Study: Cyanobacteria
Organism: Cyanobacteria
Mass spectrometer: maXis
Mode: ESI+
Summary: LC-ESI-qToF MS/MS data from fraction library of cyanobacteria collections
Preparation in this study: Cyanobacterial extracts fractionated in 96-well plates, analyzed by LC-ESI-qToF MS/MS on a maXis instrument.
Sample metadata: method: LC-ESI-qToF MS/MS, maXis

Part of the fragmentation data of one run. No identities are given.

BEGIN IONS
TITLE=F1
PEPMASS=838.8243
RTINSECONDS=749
158.964 18
160.965 11
226.952 100
265.964 8
294.939 10
362.927 20
401.945 8
430.913 27
566.889 26
568.891 11
634.883 14
702.869 18
747.236 8
771.480 11
END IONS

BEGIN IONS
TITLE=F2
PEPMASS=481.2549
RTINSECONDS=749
195.138 5
228.273 6
256.965 5
265.950 6
276.931 5
305.205 5
345.912 5
441.292 10
441.355 6
441.949 7
478.276 5
478.565 6
479.261 10
481.260 100
END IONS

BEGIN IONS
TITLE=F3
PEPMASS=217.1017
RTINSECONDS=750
214.248 36
215.125 100
END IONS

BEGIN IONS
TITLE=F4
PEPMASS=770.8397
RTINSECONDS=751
158.965 27
226.952 100
227.950 12
294.931 16
362.924 23
414.867 12
430.912 24
498.900 54
566.891 23
634.885 21
701.396 11
702.872 19
767.521 10
770.847 16
END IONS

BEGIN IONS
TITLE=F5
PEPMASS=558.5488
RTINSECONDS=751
158.971 59
284.904 61
289.017 55
289.907 63
352.891 55
354.905 67
357.230 53
420.878 92
421.795 61
447.915 53
457.279 68
523.004 67
555.585 100
556.449 57
END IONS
